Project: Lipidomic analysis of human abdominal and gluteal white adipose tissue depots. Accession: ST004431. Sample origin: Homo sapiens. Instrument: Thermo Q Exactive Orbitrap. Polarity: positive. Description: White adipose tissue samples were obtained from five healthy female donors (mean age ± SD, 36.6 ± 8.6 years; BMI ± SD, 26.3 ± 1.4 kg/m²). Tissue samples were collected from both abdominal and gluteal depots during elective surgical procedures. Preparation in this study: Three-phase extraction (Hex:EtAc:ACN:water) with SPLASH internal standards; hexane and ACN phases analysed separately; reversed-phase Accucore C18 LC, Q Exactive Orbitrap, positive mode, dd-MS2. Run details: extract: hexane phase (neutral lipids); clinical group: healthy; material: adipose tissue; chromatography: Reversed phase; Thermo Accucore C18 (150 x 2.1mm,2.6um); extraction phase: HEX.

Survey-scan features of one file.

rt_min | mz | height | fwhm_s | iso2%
23.42 | 263.237 | 3.2e5 | 53 | -
23.42 | 340.358 | 2.1e5 | 71 | -
23.42 | 750.624 | 1.9e5 | 32 | -
23.42 | 281.175 | 1.9e5 | 21 | -
23.46 | 940.869 | 1.7e6 | 18 | 22
23.46 | 888.800 | 3.7e5 | 26 | -
23.46 | 566.889 | 2.1e5 | 16 | -
23.51 | 793.764 | 1.1e6 | 13 | -
23.51 | 1073.790 | 8.9e5 | 18 | -
23.51 | 956.800 | 4.6e5 | 16 | -
23.51 | 531.409 | 2.5e5 | 87 | -
23.51 | 686.202 | 1.8e5 | 18 | -
23.55 | 631.567 | 1.4e6 | 16 | -
23.55 | 876.839 | 1.4e6 | 18 | -
23.55 | 424.364 | 4.2e5 | 580 | -
23.55 | 447.279 | 3.9e5 | 622 | -
23.55 | 797.744 | 3.9e5 | 47 | -
23.55 | 399.251 | 3.0e5 | 556 | -
23.55 | 767.660 | 1.8e5 | 37 | -
23.55 | 756.724 | 1.6e5 | 13 | -
23.59 | 995.784 | 1.2e6 | 18 | -
23.59 | 395.364 | 1.1e6 | 593 | -
23.59 | 934.022 | 5.8e5 | 21 | -
23.59 | 380.338 | 2.3e5 | 564 | -
23.59 | 460.364 | 2.2e5 | 24 | -
23.59 | 518.407 | 2.0e5 | 42 | -
23.59 | 304.155 | 1.9e5 | 29 | -
23.59 | 268.212 | 1.6e5 | 16 | -
23.64 | 1129.013 | 9.4e5 | 55 | -
23.64 | 1022.791 | 8.0e5 | 24 | -
23.64 | 1004.918 | 6.8e5 | 18 | -
23.64 | 1141.789 | 6.1e5 | 21 | -
23.64 | 1036.925 | 5.6e5 | 26 | -
23.64 | 1102.997 | 5.3e5 | 42 | -
23.64 | 699.257 | 2.4e5 | 18 | -
23.64 | 856.747 | 2.2e5 | 29 | -
23.64 | 710.594 | 2.2e5 | 53 | -
23.64 | 307.190 | 2.0e5 | 29 | -
23.64 | 342.373 | 1.7e5 | 24 | -
23.68 | 893.797 | 1.4e6 | 13 | -
23.68 | 824.807 | 9.8e5 | 13 | -
23.68 | 847.760 | 8.4e5 | 338 | -
23.68 | 977.852 | 8.0e5 | 11 | -
23.68 | 1181.044 | 6.2e5 | 40 | -
23.68 | 362.927 | 4.4e5 | 37 | -
23.68 | 394.354 | 4.2e5 | 630 | -
23.68 | 844.740 | 3.2e5 | 37 | -
23.68 | 551.540 | 1.4e5 | 18 | -
23.73 | 942.885 | 1.3e6 | 16 | -
23.73 | 996.780 | 8.8e5 | 40 | -
23.73 | 966.888 | 5.0e5 | 16 | -
23.73 | 259.154 | 3.0e5 | 26 | -
23.73 | 527.436 | 2.1e5 | 45 | -
23.73 | 259.133 | 1.8e5 | 21 | -
23.73 | 453.399 | 1.3e5 | 21 | -
23.73 | 584.474 | 1.3e5 | 13 | -
23.77 | 1155.029 | 1.1e6 | 37 | -
23.77 | 1104.000 | 5.4e5 | 32 | -
23.77 | 439.383 | 2.1e5 | 55 | -
23.77 | 312.326 | 1.8e5 | 42 | -
23.81 | 1116.769 | 4.7e5 | 24 | -
23.81 | 864.766 | 2.2e5 | 32 | -
23.81 | 432.333 | 1.4e5 | 32 | -
23.86 | 907.705 | 1.4e6 | 13 | -
23.86 | 835.754 | 2.8e5 | 16 | -
23.86 | 838.783 | 1.8e5 | 45 | -
23.86 | 647.384 | 1.7e5 | 75 | -
23.90 | 978.908 | 8.2e5 | 21 | 33
23.90 | 309.228 | 3.3e5 | 580 | -
23.90 | 907.626 | 3.2e5 | 16 | -
23.90 | 642.532 | 1.9e5 | 61 | -
23.95 | 1047.782 | 1.2e6 | 21 | 32
23.95 | 969.764 | 1.2e6 | 24 | 53
23.95 | 1115.770 | 6.8e5 | 21 | -
23.95 | 907.129 | 4.4e5 | 16 | -
23.95 | 1037.754 | 3.9e5 | 19 | -
23.95 | 419.248 | 3.8e5 | 577 | -
23.95 | 911.710 | 3.8e5 | 13 | -
23.95 | 1183.757 | 2.6e5 | 19 | -
23.95 | 370.296 | 2.4e5 | 37 | -
23.99 | 867.780 | 1.2e6 | 16 | -
23.99 | 940.870 | 8.7e5 | 16 | -
23.99 | 474.307 | 4.2e5 | 590 | -
23.99 | 1105.738 | 2.4e5 | 19 | -
23.99 | 1143.026 | 2.1e5 | 19 | -
24.04 | 824.808 | 1.4e6 | 16 | -
24.04 | 889.844 | 1.2e6 | 11 | -
24.04 | 873.828 | 6.1e5 | 13 | -
24.04 | 552.412 | 4.8e5 | 225 | -
24.08 | 967.808 | 2.8e5 | 32 | -
24.08 | 837.775 | 2.3e5 | 280 | -
24.08 | 658.511 | 2.0e5 | 517 | -
24.08 | 597.441 | 1.9e5 | 34 | -
24.08 | 772.543 | 1.8e5 | 42 | -
24.12 | 1089.751 | 4.2e5 | 13 | -
24.12 | 640.463 | 4.0e5 | 112 | -
24.12 | 923.805 | 3.9e5 | 21 | -
24.12 | 261.222 | 2.1e5 | 21 | -
24.12 | 808.740 | 1.9e5 | 27 | -
24.17 | 1021.765 | 8.3e5 | 13 | -
